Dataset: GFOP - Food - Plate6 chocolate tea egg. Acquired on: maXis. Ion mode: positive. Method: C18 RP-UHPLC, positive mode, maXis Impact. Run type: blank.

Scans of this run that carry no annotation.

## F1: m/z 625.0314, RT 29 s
477.989;4
540.006;11
558.016;4
622.029;100
623.032;17

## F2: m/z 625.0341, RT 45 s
540.006;10
622.029;100
623.031;17

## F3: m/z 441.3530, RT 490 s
441.278;7
441.354;100

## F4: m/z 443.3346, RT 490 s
261.135;2
441.353;26
443.334;100

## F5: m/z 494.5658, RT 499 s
251.047;4
307.112;8
363.176;12
364.173;3
419.243;5
494.566;100

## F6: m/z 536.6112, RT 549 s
368.425;3
536.612;100

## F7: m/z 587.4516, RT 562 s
184.890;5
393.979;4
558.017;14
587.449;100

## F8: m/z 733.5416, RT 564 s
184.076;5
733.543;100

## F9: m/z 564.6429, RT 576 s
282.278;7
299.310;4
310.315;7
564.645;100

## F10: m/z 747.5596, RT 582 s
603.535;10
604.545;3
605.547;4
747.559;100

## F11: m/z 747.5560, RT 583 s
603.534;11
604.532;7
605.556;13
606.555;5
747.559;100

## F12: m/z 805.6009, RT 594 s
184.072;14
203.061;3
212.201;3
626.596;4
750.582;3
805.600;100

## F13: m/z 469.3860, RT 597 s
466.535;9
467.543;7
469.386;100

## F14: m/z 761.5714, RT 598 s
184.073;24
240.234;5
757.515;2
758.022;8
758.521;5
759.027;2
761.575;100

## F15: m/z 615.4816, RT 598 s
540.005;4
615.480;100

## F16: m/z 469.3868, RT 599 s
466.533;13
467.541;7
469.386;100

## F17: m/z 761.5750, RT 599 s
117.092;2
184.073;16
240.230;4
758.027;3
758.511;3
761.575;100

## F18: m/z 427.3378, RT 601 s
425.364;5
427.338;100

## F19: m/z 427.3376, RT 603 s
425.361;5
427.340;100

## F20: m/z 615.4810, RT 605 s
540.012;4
558.018;3
611.920;3
612.432;3
615.482;100

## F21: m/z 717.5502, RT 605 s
577.515;2
717.549;100

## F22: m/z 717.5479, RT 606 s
284.813;3
717.548;100

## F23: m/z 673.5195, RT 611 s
575.504;7
671.493;6
672.008;6
673.523;100

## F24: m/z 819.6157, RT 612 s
184.077;5
296.290;3
323.295;3
633.582;4
634.585;3
819.618;100

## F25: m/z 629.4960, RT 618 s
190.901;3
629.496;100

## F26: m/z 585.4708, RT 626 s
80.949;3
455.988;2
558.019;12
559.022;2
585.470;100

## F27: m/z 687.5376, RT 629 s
190.900;4
687.539;100

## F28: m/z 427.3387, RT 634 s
203.057;4
425.290;6
427.341;100

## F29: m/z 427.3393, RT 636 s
117.979;3
427.340;100

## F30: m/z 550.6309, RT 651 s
214.256;4
548.614;10
550.629;100

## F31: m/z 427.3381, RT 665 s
203.054;3
427.339;100

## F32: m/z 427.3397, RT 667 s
203.055;3
387.236;2
427.339;100

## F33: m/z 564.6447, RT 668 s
231.081;3
562.400;3
564.645;100

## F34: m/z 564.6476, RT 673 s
282.278;3
310.315;2
561.334;2
564.645;100

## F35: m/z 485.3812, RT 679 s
135.003;3
483.390;2
485.382;100

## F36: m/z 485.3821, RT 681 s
483.401;3
485.381;100

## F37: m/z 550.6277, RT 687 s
214.253;6
548.617;12
550.630;100

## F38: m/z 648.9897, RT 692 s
323.293;5
645.491;16
646.500;12
647.421;18
647.475;8
648.987;100

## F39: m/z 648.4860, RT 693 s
645.487;12
646.491;12
646.970;4
648.485;100

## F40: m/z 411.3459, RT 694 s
411.261;4
411.343;100

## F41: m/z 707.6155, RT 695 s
203.051;5
429.293;3
691.469;3
704.542;4
705.471;3
707.617;100

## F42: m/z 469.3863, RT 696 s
466.528;5
467.548;4
469.387;100

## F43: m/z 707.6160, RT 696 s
203.054;3
704.524;3
705.507;3
705.542;3
705.789;3
707.618;100

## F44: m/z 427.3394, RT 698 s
203.052;2
387.234;2
425.355;2
427.340;100

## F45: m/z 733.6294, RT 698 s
451.375;3
730.549;6
731.048;5
731.562;6
733.630;100

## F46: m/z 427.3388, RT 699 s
90.979;2
427.339;100

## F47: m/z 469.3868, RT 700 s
466.536;8
469.387;100

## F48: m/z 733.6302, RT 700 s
613.413;2
716.978;2
730.047;2
730.538;6
731.045;5
731.554;8
733.631;100

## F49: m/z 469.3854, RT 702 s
466.534;11
467.543;4
469.389;100

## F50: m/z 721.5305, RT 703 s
111.117;6
323.294;10
475.299;6
717.979;6
718.561;11
718.675;7
718.866;7
719.082;6
719.522;13
721.535;100

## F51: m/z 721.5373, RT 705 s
351.245;7
580.407;7
668.132;6
718.244;7
718.878;10
719.074;8
719.526;8
721.533;100

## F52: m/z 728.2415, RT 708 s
685.436;100
686.439;45
687.446;13
728.243;13

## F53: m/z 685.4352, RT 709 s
685.435;100

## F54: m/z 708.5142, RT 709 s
135.004;7
439.204;15
495.267;74
496.270;19
497.267;5
551.328;100
552.335;53
553.333;13
607.391;91
608.395;36
609.396;13
663.454;98
664.460;42
665.461;13
705.482;6
705.799;8
706.483;8

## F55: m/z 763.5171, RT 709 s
101.072;100
761.570;9

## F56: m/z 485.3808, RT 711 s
80.950;3
485.380;100

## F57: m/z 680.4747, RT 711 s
495.267;62
551.330;100
552.327;22
583.392;17
607.385;37
608.396;30
663.454;41
664.454;17
677.495;17

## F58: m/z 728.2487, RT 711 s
323.295;6
685.436;100
686.438;51
687.448;10
728.250;21

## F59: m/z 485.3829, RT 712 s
483.399;4
485.381;100

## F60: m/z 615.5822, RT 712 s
613.467;15
613.970;8
615.581;100

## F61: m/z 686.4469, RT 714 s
394.251;5
671.095;4
671.452;6
683.437;6
683.512;6
683.672;8
686.447;100

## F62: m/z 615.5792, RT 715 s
613.465;16
613.960;15
615.580;100

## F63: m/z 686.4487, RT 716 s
389.253;5
394.238;5
670.782;7
671.110;6
683.268;9
683.450;5
684.528;5
686.451;100
